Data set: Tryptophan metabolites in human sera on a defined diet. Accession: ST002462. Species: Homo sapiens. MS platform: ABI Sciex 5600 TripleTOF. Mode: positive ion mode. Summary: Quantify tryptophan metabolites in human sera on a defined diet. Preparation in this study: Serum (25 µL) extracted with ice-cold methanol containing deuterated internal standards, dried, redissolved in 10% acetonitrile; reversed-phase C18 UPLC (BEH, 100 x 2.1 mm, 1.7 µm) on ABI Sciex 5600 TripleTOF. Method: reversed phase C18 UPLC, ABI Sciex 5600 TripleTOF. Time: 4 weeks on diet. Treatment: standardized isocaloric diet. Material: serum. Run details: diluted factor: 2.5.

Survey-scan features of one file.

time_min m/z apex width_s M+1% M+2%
8.32 355.157 2.2e2 23 - -
8.32 281.173 2.2e2 16 - -
8.32 263.157 2.2e2 25 - -
8.32 111.090 1.9e2 14 - -
8.32 140.083 1.8e2 23 - -
8.32 325.206 1.8e2 14 - -
8.32 175.130 1.8e2 16 - -
8.32 125.976 1.7e2 14 - -
8.32 100.083 1.5e2 25 - -
8.32 193.105 1.5e2 18 - -
8.32 217.885 1.5e2 21 - -
8.32 140.002 1.4e2 25 - -
8.32 118.134 1.4e2 14 - -
8.32 179.090 1.4e2 9 - -
8.32 169.140 1.4e2 16 - -
8.32 155.098 1.4e2 21 - -
8.32 244.066 1.3e2 18 - -
8.32 212.906 1.3e2 32 - -
8.32 218.952 1.2e2 23 - -
8.32 156.124 1.2e2 28 - -
8.32 275.193 1.2e2 9 - -
8.32 215.995 1.2e2 18 - -
8.32 235.162 1.1e2 16 - -
8.32 133.942 1.1e2 51 - -
8.32 201.031 1.0e2 44 - -
8.32 103.965 9.7e1 21 - -
8.32 83.946 8.7e1 30 - -
8.32 181.952 8.6e1 18 - -
8.32 116.937 8.4e1 23 - -
8.32 115.099 7.9e1 28 - -
8.32 166.104 7.6e1 18 - -
8.36 449.330 1.0e3 14 27 -
8.36 335.167 6.0e2 25 31 -
8.36 95.093 4.4e2 9 - -
8.36 149.038 4.1e2 23 - -
8.36 391.334 3.8e2 18 - -
8.36 220.137 3.5e2 14 - -
8.36 93.078 3.4e2 9 - -
8.36 219.023 3.3e2 7 - -
8.36 81.076 3.3e2 12 - -
